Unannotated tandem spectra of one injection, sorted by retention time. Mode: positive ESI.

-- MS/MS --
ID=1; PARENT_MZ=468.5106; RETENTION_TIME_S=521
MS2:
pico 85.071 intens. 3
pico 212.219 intens. 30
pico 213.225 intens. 4
pico 240.254 intens. 15
pico 268.286 intens. 19
pico 269.292 intens. 9
pico 296.319 intens. 35
pico 297.322 intens. 6
pico 450.500 intens. 10
pico 451.506 intens. 4
pico 465.476 intens. 3
pico 466.433 intens. 6
pico 466.487 intens. 6
pico 468.510 intens. 100

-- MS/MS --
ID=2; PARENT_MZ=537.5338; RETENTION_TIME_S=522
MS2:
pico 256.249 intens. 5
pico 268.287 intens. 2
pico 281.283 intens. 17
pico 282.267 intens. 100
pico 283.269 intens. 21
pico 284.280 intens. 5
pico 296.316 intens. 2
pico 299.294 intens. 19
pico 300.298 intens. 5
pico 311.284 intens. 5
pico 520.541 intens. 3
pico 535.326 intens. 2

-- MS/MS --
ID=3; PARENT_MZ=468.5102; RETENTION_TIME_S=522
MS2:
pico 212.221 intens. 36
pico 213.224 intens. 5
pico 216.212 intens. 5
pico 240.254 intens. 13
pico 268.286 intens. 12
pico 296.320 intens. 32
pico 297.322 intens. 9
pico 300.316 intens. 3
pico 450.497 intens. 10
pico 451.498 intens. 3
pico 466.440 intens. 4
pico 466.496 intens. 8
pico 466.536 intens. 5
pico 468.508 intens. 100

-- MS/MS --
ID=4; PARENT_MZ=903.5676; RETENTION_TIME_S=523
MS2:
pico 515.240 intens. 6
pico 519.233 intens. 10
pico 520.244 intens. 31
pico 521.249 intens. 6
pico 575.262 intens. 9
pico 591.261 intens. 7
pico 593.276 intens. 8
pico 606.281 intens. 30
pico 607.284 intens. 10
pico 635.285 intens. 6
pico 885.560 intens. 39
pico 886.562 intens. 30
pico 887.569 intens. 14
pico 903.569 intens. 100

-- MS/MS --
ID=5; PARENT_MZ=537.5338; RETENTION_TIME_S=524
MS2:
pico 256.248 intens. 12
pico 268.287 intens. 4
pico 281.282 intens. 16
pico 282.268 intens. 100
pico 283.270 intens. 20
pico 284.283 intens. 7
pico 296.319 intens. 4
pico 299.294 intens. 20
pico 300.295 intens. 5
pico 310.301 intens. 5
pico 311.285 intens. 9
pico 520.546 intens. 4
pico 535.319 intens. 4
pico 537.537 intens. 4

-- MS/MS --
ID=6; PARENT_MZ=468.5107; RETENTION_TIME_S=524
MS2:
pico 212.221 intens. 20
pico 213.225 intens. 4
pico 216.215 intens. 5
pico 240.255 intens. 9
pico 241.258 intens. 4
pico 268.287 intens. 16
pico 296.319 intens. 28
pico 297.324 intens. 5
pico 300.315 intens. 3
pico 450.500 intens. 10
pico 451.504 intens. 5
pico 466.437 intens. 5
pico 466.494 intens. 8
pico 468.510 intens. 100

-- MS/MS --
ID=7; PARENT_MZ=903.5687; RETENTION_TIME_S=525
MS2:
pico 492.250 intens. 8
pico 519.233 intens. 13
pico 520.243 intens. 46
pico 521.246 intens. 16
pico 575.268 intens. 21
pico 576.265 intens. 11
pico 593.274 intens. 10
pico 606.283 intens. 37
pico 607.287 intens. 21
pico 661.307 intens. 19
pico 885.558 intens. 49
pico 886.560 intens. 43
pico 887.565 intens. 14
pico 903.568 intens. 100

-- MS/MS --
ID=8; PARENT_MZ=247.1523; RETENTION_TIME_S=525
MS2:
pico 107.032 intens. 6
pico 124.062 intens. 100
pico 125.063 intens. 5
pico 148.063 intens. 24
pico 165.093 intens. 11
pico 189.098 intens. 3

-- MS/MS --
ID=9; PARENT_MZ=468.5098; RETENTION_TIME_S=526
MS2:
pico 212.221 intens. 28
pico 213.224 intens. 3
pico 240.252 intens. 15
pico 241.257 intens. 3
pico 244.248 intens. 4
pico 268.285 intens. 16
pico 296.320 intens. 30
pico 297.322 intens. 11
pico 300.312 intens. 4
pico 450.500 intens. 10
pico 451.499 intens. 5
pico 466.490 intens. 9
pico 466.529 intens. 5
pico 468.510 intens. 100

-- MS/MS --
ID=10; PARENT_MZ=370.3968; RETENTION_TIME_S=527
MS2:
pico 71.053 intens. 1
pico 85.070 intens. 1
pico 338.371 intens. 1
pico 352.385 intens. 23
pico 353.389 intens. 5
pico 354.397 intens. 1
pico 368.417 intens. 8
pico 370.397 intens. 100

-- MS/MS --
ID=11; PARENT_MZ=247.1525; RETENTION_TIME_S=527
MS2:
pico 83.029 intens. 5
pico 105.043 intens. 2
pico 107.033 intens. 6
pico 124.061 intens. 100
pico 125.063 intens. 4
pico 148.064 intens. 18
pico 149.062 intens. 3
pico 165.094 intens. 12
pico 189.094 intens. 4

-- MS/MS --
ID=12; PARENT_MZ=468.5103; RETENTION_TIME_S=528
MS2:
pico 212.220 intens. 33
pico 213.224 intens. 7
pico 240.257 intens. 14
pico 241.255 intens. 4
pico 268.288 intens. 11
pico 269.293 intens. 4
pico 296.320 intens. 26
pico 297.322 intens. 9
pico 450.498 intens. 11
pico 451.501 intens. 4
pico 466.441 intens. 4
pico 466.493 intens. 9
pico 466.528 intens. 8
pico 468.510 intens. 100

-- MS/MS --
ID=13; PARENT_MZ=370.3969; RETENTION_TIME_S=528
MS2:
pico 338.368 intens. 1
pico 352.385 intens. 24
pico 353.391 intens. 5
pico 368.417 intens. 10
pico 370.397 intens. 100

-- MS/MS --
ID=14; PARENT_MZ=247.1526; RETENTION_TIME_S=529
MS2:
pico 83.030 intens. 2
pico 107.034 intens. 13
pico 124.062 intens. 100
pico 125.066 intens. 2
pico 148.064 intens. 18
pico 149.064 intens. 3
pico 165.092 intens. 8
pico 189.090 intens. 3
pico 228.220 intens. 2

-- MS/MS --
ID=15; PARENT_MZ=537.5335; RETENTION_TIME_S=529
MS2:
pico 256.249 intens. 6
pico 268.287 intens. 4
pico 281.283 intens. 17
pico 282.267 intens. 100
pico 283.270 intens. 28
pico 284.282 intens. 7
pico 296.321 intens. 4
pico 299.295 intens. 18
pico 300.298 intens. 4
pico 310.296 intens. 6
pico 311.287 intens. 10
pico 520.543 intens. 5
pico 534.463 intens. 4
pico 535.320 intens. 4

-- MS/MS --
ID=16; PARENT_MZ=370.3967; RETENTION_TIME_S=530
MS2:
pico 62.025 intens. 1
pico 71.053 intens. 1
pico 85.070 intens. 1
pico 352.385 intens. 20
pico 353.387 intens. 5
pico 354.389 intens. 1
pico 368.417 intens. 10
pico 370.397 intens. 100

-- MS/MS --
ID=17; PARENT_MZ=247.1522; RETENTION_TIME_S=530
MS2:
pico 107.033 intens. 11
pico 124.061 intens. 100
pico 125.063 intens. 6
pico 148.064 intens. 20
pico 165.093 intens. 9
pico 189.097 intens. 2
pico 228.214 intens. 2

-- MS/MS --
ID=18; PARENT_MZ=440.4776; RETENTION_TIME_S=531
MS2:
pico 184.186 intens. 26
pico 212.221 intens. 20
pico 240.254 intens. 11
pico 268.288 intens. 32
pico 269.288 intens. 5
pico 296.321 intens. 37
pico 297.324 intens. 8
pico 422.464 intens. 12
pico 423.468 intens. 11
pico 438.191 intens. 7
pico 438.406 intens. 5
pico 438.465 intens. 42
pico 438.495 intens. 38
pico 440.477 intens. 100

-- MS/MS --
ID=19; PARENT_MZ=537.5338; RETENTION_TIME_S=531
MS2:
pico 256.251 intens. 20
pico 267.252 intens. 7
pico 268.287 intens. 11
pico 281.284 intens. 17
pico 282.267 intens. 100
pico 283.266 intens. 32
pico 284.284 intens. 14
pico 296.318 intens. 10
pico 299.295 intens. 19
pico 311.287 intens. 15
pico 504.475 intens. 8
pico 520.548 intens. 8
pico 534.465 intens. 10
pico 535.469 intens. 7

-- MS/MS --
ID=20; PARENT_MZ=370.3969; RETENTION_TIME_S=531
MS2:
pico 58.033 intens. 1
pico 338.368 intens. 1
pico 352.386 intens. 24
pico 353.388 intens. 5
pico 368.417 intens. 12
pico 370.397 intens. 100

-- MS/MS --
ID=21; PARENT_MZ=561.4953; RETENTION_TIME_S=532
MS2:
pico 123.091 intens. 1
pico 147.095 intens. 1
pico 165.066 intens. 1
pico 208.189 intens. 1
pico 296.320 intens. 1
pico 307.298 intens. 1
pico 435.185 intens. 1
pico 518.490 intens. 1
pico 548.582 intens. 1
pico 558.515 intens. 2
pico 559.322 intens. 1
pico 559.379 intens. 1
pico 559.516 intens. 27
pico 561.495 intens. 100

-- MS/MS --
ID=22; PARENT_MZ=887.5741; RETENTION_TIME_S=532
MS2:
pico 515.243 intens. 1
pico 575.268 intens. 3
pico 576.273 intens. 1
pico 591.257 intens. 3
pico 592.263 intens. 3
pico 593.274 intens. 2
pico 609.276 intens. 2
pico 610.269 intens. 1
pico 827.549 intens. 3
pico 828.564 intens. 1
pico 869.557 intens. 1
pico 885.555 intens. 2
pico 885.668 intens. 1
pico 887.572 intens. 100

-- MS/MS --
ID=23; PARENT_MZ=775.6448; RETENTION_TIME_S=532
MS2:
pico 123.093 intens. 1
pico 165.109 intens. 1
pico 251.113 intens. 2
pico 355.064 intens. 1
pico 395.357 intens. 1
pico 680.497 intens. 1
pico 706.637 intens. 8
pico 707.635 intens. 4
pico 708.635 intens. 2
pico 772.481 intens. 2
pico 772.622 intens. 5
pico 773.429 intens. 2
pico 773.631 intens. 10
pico 775.644 intens. 100

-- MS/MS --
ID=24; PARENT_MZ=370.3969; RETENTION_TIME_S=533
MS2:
pico 58.030 intens. 1
pico 85.070 intens. 1
pico 324.349 intens. 1
pico 352.386 intens. 22
pico 353.390 intens. 6
pico 354.392 intens. 1
pico 368.417 intens. 10
pico 370.397 intens. 100

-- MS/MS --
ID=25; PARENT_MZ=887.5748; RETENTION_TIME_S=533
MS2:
pico 515.241 intens. 1
pico 533.253 intens. 1
pico 575.265 intens. 2
pico 591.260 intens. 3
pico 592.269 intens. 2
pico 593.273 intens. 4
pico 594.284 intens. 1
pico 609.277 intens. 2
pico 827.550 intens. 2
pico 828.549 intens. 1
pico 869.571 intens. 1
pico 885.557 intens. 2
pico 885.706 intens. 1
pico 887.573 intens. 100

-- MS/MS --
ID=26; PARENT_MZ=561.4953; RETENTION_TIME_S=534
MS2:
pico 123.092 intens. 1
pico 236.223 intens. 1
pico 264.256 intens. 1
pico 296.316 intens. 1
pico 307.138 intens. 1
pico 310.303 intens. 1
pico 486.431 intens. 1
pico 518.486 intens. 2
pico 548.573 intens. 1
pico 558.517 intens. 3
pico 559.314 intens. 1
pico 559.375 intens. 1
pico 559.516 intens. 12
pico 561.496 intens. 100

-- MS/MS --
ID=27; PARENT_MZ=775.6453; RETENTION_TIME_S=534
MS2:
pico 165.066 intens. 1
pico 359.015 intens. 1
pico 365.179 intens. 1
pico 395.358 intens. 1
pico 706.625 intens. 4
pico 707.631 intens. 4
pico 772.606 intens. 3
pico 773.424 intens. 2
pico 773.628 intens. 10
pico 775.645 intens. 100

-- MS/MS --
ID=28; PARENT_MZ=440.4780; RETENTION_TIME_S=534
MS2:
pico 184.188 intens. 21
pico 185.191 intens. 6
pico 188.181 intens. 7
pico 212.222 intens. 18
pico 240.254 intens. 19
pico 268.287 intens. 20
pico 296.321 intens. 27
pico 297.326 intens. 9
pico 422.464 intens. 16
pico 423.469 intens. 6
pico 438.194 intens. 6
pico 438.462 intens. 28
pico 438.499 intens. 56
pico 440.477 intens. 100

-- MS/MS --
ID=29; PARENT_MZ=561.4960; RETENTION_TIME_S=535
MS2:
pico 193.063 intens. 1
pico 208.189 intens. 1
pico 296.322 intens. 3
pico 310.301 intens. 2
pico 518.495 intens. 1
pico 548.578 intens. 2
pico 558.493 intens. 2
pico 559.127 intens. 1
pico 559.316 intens. 3
pico 559.374 intens. 2
pico 559.515 intens. 11
pico 561.495 intens. 100

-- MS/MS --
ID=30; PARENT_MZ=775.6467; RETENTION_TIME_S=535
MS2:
pico 335.207 intens. 1
pico 491.373 intens. 1
pico 661.490 intens. 1
pico 706.635 intens. 6
pico 707.641 intens. 2
pico 708.637 intens. 1
pico 772.609 intens. 3
pico 773.431 intens. 3
pico 773.532 intens. 1
pico 773.631 intens. 10
pico 775.644 intens. 100

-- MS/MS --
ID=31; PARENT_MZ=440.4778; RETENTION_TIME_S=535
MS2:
pico 184.187 intens. 36
pico 212.222 intens. 22
pico 213.222 intens. 7
pico 240.254 intens. 15
pico 268.286 intens. 26
pico 269.292 intens. 8
pico 296.320 intens. 29
pico 297.320 intens. 8
pico 422.462 intens. 10
pico 423.472 intens. 6
pico 438.198 intens. 7
pico 438.464 intens. 34
pico 438.497 intens. 54
pico 440.475 intens. 100

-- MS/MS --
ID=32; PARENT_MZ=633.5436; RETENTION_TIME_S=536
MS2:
pico 237.093 intens. 1
pico 491.432 intens. 2
pico 563.512 intens. 1
pico 630.476 intens. 1
pico 630.542 intens. 4
pico 631.442 intens. 3
pico 631.532 intens. 11
pico 633.543 intens. 100

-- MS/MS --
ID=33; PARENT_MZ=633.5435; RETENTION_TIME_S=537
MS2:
pico 177.038 intens. 1
pico 352.312 intens. 2
pico 419.247 intens. 2
pico 451.232 intens. 2
pico 518.398 intens. 2
pico 630.408 intens. 1
pico 630.548 intens. 7
pico 631.339 intens. 3
pico 631.453 intens. 2
pico 631.523 intens. 13
pico 633.543 intens. 100

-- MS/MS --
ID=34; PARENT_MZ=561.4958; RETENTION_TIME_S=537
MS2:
pico 296.317 intens. 4
pico 310.301 intens. 4
pico 486.433 intens. 2
pico 519.496 intens. 2
pico 548.569 intens. 2
pico 558.484 intens. 3
pico 558.525 intens. 5
pico 559.138 intens. 1
pico 559.314 intens. 3
pico 559.388 intens. 2
pico 559.428 intens. 2
pico 559.512 intens. 15
pico 559.599 intens. 1
pico 561.496 intens. 100

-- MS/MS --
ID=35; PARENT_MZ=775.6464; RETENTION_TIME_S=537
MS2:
pico 233.095 intens. 1
pico 317.215 intens. 1
pico 467.377 intens. 1
pico 493.325 intens. 1
pico 495.402 intens. 2
pico 706.639 intens. 7
pico 707.640 intens. 2
pico 731.580 intens. 2
pico 771.604 intens. 1
pico 772.621 intens. 6
pico 773.428 intens. 4
pico 773.629 intens. 13
pico 775.645 intens. 100

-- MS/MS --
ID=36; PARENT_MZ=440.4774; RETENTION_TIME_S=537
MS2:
pico 184.187 intens. 31
pico 185.193 intens. 5
pico 188.182 intens. 6
pico 212.221 intens. 22
pico 240.253 intens. 12
pico 268.287 intens. 30
pico 269.294 intens. 6
pico 296.320 intens. 33
pico 297.321 intens. 9
pico 422.468 intens. 7
pico 423.470 intens. 7
pico 438.462 intens. 41
pico 438.497 intens. 51
pico 440.478 intens. 100

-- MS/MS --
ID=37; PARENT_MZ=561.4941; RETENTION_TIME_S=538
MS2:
pico 95.056 intens. 1
pico 251.115 intens. 1
pico 296.315 intens. 3
pico 308.281 intens. 1
pico 310.300 intens. 3
pico 487.434 intens. 1
pico 548.575 intens. 2
pico 558.491 intens. 3
pico 559.129 intens. 2
pico 559.327 intens. 2
pico 559.375 intens. 1
pico 559.468 intens. 4
pico 559.514 intens. 11
pico 561.496 intens. 100

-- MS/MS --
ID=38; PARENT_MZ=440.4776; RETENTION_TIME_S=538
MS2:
pico 184.186 intens. 29
pico 212.222 intens. 30
pico 213.222 intens. 6
pico 240.253 intens. 13
pico 268.287 intens. 24
pico 269.291 intens. 6
pico 296.321 intens. 32
pico 297.324 intens. 6
pico 422.466 intens. 11
pico 438.203 intens. 5
pico 438.401 intens. 4
pico 438.460 intens. 41
pico 438.498 intens. 40
pico 440.479 intens. 100

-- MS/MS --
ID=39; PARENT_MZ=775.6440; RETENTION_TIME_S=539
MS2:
pico 109.074 intens. 1
pico 195.075 intens. 1
pico 251.108 intens. 1
pico 325.170 intens. 1
pico 495.398 intens. 1
pico 545.407 intens. 1
pico 706.634 intens. 5
pico 707.645 intens. 3
pico 772.516 intens. 1
pico 772.613 intens. 3
pico 773.426 intens. 5
pico 773.572 intens. 3
pico 773.630 intens. 10
pico 775.645 intens. 100

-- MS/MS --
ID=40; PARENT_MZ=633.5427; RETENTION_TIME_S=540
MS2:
pico 181.060 intens. 2
pico 237.098 intens. 2
pico 267.106 intens. 2
pico 295.137 intens. 2
pico 317.164 intens. 2
pico 490.460 intens. 4
pico 616.503 intens. 2
pico 630.530 intens. 7
pico 630.589 intens. 3
pico 631.360 intens. 3
pico 631.532 intens. 22
pico 633.542 intens. 100

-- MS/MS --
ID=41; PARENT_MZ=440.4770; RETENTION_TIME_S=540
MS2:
pico 184.187 intens. 21
pico 185.192 intens. 4
pico 212.221 intens. 23
pico 240.254 intens. 10
pico 241.258 intens. 6
pico 268.287 intens. 19
pico 296.319 intens. 24
pico 297.321 intens. 7
pico 324.350 intens. 4
pico 422.463 intens. 14
pico 423.469 intens. 5
pico 438.192 intens. 6
pico 438.498 intens. 52
pico 440.478 intens. 100

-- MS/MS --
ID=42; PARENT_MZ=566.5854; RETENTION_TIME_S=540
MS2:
pico 284.281 intens. 8
pico 296.318 intens. 29
pico 297.327 intens. 4
pico 300.316 intens. 4
pico 310.300 intens. 19
pico 311.286 intens. 8
pico 312.313 intens. 12
pico 548.575 intens. 15
pico 549.577 intens. 5
pico 550.589 intens. 5
pico 563.502 intens. 16
pico 564.569 intens. 8
pico 564.600 intens. 8
pico 566.586 intens. 100

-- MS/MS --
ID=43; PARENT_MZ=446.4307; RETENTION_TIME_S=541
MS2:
pico 120.058 intens. 2
pico 426.404 intens. 3
pico 428.421 intens. 100
pico 429.423 intens. 37
pico 430.424 intens. 7
pico 432.452 intens. 10
pico 443.402 intens. 8
pico 444.413 intens. 17
pico 446.426 intens. 7

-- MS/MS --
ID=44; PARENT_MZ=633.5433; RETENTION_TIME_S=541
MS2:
pico 135.094 intens. 2
pico 175.093 intens. 2
pico 335.169 intens. 1
pico 366.404 intens. 2
pico 518.402 intens. 2
pico 571.389 intens. 2
pico 630.536 intens. 6
pico 630.582 intens. 5
pico 631.325 intens. 2
pico 631.381 intens. 3
pico 631.433 intens. 2
pico 631.481 intens. 4
pico 631.534 intens. 18
pico 633.543 intens. 100

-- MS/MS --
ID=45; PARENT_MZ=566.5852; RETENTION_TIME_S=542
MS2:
pico 283.248 intens. 6
pico 284.284 intens. 7
pico 296.321 intens. 23
pico 297.323 intens. 5
pico 300.315 intens. 5
pico 310.300 intens. 16
pico 311.285 intens. 6
pico 312.315 intens. 10
pico 548.573 intens. 11
pico 563.500 intens. 14
pico 564.507 intens. 7
pico 564.572 intens. 10
pico 564.600 intens. 8
pico 566.586 intens. 100

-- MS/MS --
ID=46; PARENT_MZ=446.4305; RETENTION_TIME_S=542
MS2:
pico 428.420 intens. 100
pico 429.423 intens. 34
pico 430.427 intens. 4
pico 432.453 intens. 8
pico 443.403 intens. 12
pico 444.416 intens. 16
pico 446.430 intens. 9

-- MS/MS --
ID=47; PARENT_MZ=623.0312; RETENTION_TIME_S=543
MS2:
pico 175.087 intens. 7
pico 331.944 intens. 7
pico 393.964 intens. 14
pico 395.963 intens. 7
pico 413.971 intens. 13
pico 415.963 intens. 14
pico 455.985 intens. 16
pico 457.976 intens. 7
pico 475.992 intens. 27
pico 477.983 intens. 26
pico 540.005 intens. 86
pico 541.008 intens. 6
pico 558.015 intens. 25
pico 623.032 intens. 100

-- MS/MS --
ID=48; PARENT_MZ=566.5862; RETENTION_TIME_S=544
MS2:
pico 208.189 intens. 5
pico 283.250 intens. 5
pico 284.286 intens. 5
pico 296.320 intens. 31
pico 297.325 intens. 7
pico 310.300 intens. 23
pico 311.286 intens. 6
pico 312.316 intens. 12
pico 548.574 intens. 16
pico 549.579 intens. 5
pico 550.581 intens. 5
pico 563.504 intens. 11
pico 564.582 intens. 8
pico 566.587 intens. 100

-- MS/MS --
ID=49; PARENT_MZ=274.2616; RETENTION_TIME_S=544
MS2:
pico 70.030 intens. 8
pico 88.045 intens. 19
pico 102.063 intens. 9
pico 106.060 intens. 20
pico 212.219 intens. 11
pico 254.234 intens. 23
pico 256.252 intens. 16
pico 257.254 intens. 8
pico 272.247 intens. 9
pico 274.263 intens. 100

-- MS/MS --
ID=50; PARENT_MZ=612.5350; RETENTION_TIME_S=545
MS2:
pico 107.057 intens. 8
pico 109.072 intens. 10
pico 149.109 intens. 11
pico 175.126 intens. 6
pico 294.303 intens. 12
pico 310.299 intens. 15
pico 418.405 intens. 8
pico 566.526 intens. 8
pico 568.542 intens. 14
pico 594.519 intens. 15
pico 609.673 intens. 7
pico 610.516 intens. 9
pico 610.621 intens. 11
pico 612.536 intens. 100

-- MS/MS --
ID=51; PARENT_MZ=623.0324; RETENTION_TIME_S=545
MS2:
pico 331.943 intens. 12
pico 333.940 intens. 6
pico 351.952 intens. 7
pico 373.959 intens. 6
pico 393.967 intens. 18
pico 413.970 intens. 16
pico 415.967 intens. 12
pico 455.983 intens. 18
pico 475.992 intens. 16
pico 477.985 intens. 34
pico 540.003 intens. 91
pico 541.007 intens. 6
pico 558.014 intens. 27
pico 623.032 intens. 100

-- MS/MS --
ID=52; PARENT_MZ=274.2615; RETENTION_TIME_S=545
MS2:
pico 88.044 intens. 14
pico 106.058 intens. 10
pico 212.222 intens. 11
pico 254.236 intens. 18
pico 256.251 intens. 23
pico 257.251 intens. 5
pico 274.261 intens. 100

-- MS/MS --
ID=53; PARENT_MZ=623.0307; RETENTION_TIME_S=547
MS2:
pico 331.945 intens. 12
pico 351.952 intens. 6
pico 393.964 intens. 21
pico 413.974 intens. 12
pico 415.967 intens. 10
pico 455.984 intens. 17
pico 457.980 intens. 6
pico 475.989 intens. 17
pico 477.986 intens. 30
pico 540.005 intens. 90
pico 541.010 intens. 9
pico 558.013 intens. 29
pico 559.021 intens. 4
pico 623.033 intens. 100

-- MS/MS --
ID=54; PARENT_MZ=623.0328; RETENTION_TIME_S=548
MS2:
pico 290.917 intens. 5
pico 331.944 intens. 12
pico 333.941 intens. 5
pico 351.951 intens. 10
pico 393.962 intens. 17
pico 413.972 intens. 11
pico 415.967 intens. 11
pico 455.984 intens. 22
pico 475.988 intens. 17
pico 477.984 intens. 25
pico 540.004 intens. 82
pico 541.006 intens. 11
pico 558.015 intens. 29
pico 623.032 intens. 100

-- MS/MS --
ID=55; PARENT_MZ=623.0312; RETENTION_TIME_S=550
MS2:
pico 331.943 intens. 7
pico 351.952 intens. 11
pico 393.965 intens. 19
pico 413.972 intens. 8
pico 415.966 intens. 13
pico 455.982 intens. 15
pico 457.978 intens. 5
pico 475.989 intens. 14
pico 477.987 intens. 35
pico 478.986 intens. 5
pico 540.004 intens. 86
pico 541.009 intens. 10
pico 558.016 intens. 27
pico 623.031 intens. 100

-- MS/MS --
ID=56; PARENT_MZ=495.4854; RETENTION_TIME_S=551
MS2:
pico 84.051 intens. 8
pico 95.056 intens. 11
pico 109.073 intens. 6
pico 123.092 intens. 10
pico 240.254 intens. 30
pico 268.287 intens. 52
pico 296.321 intens. 22
pico 297.323 intens. 10
pico 435.451 intens. 100
pico 436.455 intens. 26
pico 478.456 intens. 13
pico 478.533 intens. 15
pico 493.279 intens. 7
pico 493.471 intens. 7

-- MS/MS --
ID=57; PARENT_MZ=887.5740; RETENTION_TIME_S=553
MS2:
pico 459.213 intens. 4
pico 473.231 intens. 4
pico 515.242 intens. 18
pico 516.246 intens. 7
pico 547.264 intens. 4
pico 575.265 intens. 45
pico 576.268 intens. 20
pico 577.269 intens. 4
pico 827.553 intens. 5
pico 869.566 intens. 3
pico 870.567 intens. 3
pico 885.557 intens. 31
pico 885.716 intens. 5
pico 887.572 intens. 100

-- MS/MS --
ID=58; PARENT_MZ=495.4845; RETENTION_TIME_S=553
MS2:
pico 84.051 intens. 10
pico 95.057 intens. 12
pico 97.070 intens. 11
pico 158.942 intens. 10
pico 184.871 intens. 9
pico 240.254 intens. 51
pico 268.286 intens. 52
pico 269.291 intens. 14
pico 296.320 intens. 35
pico 435.452 intens. 100
pico 436.456 intens. 21
pico 478.533 intens. 19
pico 493.232 intens. 13
pico 493.481 intens. 12

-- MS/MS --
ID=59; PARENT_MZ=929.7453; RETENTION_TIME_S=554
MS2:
pico 319.216 intens. 8
pico 461.360 intens. 7
pico 615.489 intens. 9
pico 755.581 intens. 10
pico 757.601 intens. 11
pico 787.604 intens. 8
pico 797.590 intens. 32
pico 798.599 intens. 20
pico 799.610 intens. 53
pico 800.609 intens. 33
pico 911.740 intens. 10
pico 926.719 intens. 20
pico 927.733 intens. 100
pico 929.744 intens. 89

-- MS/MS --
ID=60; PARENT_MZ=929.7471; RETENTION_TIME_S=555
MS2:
pico 613.481 intens. 10
pico 615.494 intens. 12
pico 687.520 intens. 10
pico 757.591 intens. 8
pico 787.613 intens. 10
pico 797.592 intens. 33
pico 798.599 intens. 19
pico 799.606 intens. 63
pico 800.610 intens. 33
pico 911.732 intens. 9
pico 925.716 intens. 9
pico 926.714 intens. 19
pico 927.731 intens. 79
pico 929.745 intens. 100

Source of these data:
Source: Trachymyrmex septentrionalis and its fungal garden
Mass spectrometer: impact HD
Sample: extract: dichloromethane:methanol 2:1; material: fungus garden; latitude and longitude as deposited: 34.93 N, 79.36 W
Project: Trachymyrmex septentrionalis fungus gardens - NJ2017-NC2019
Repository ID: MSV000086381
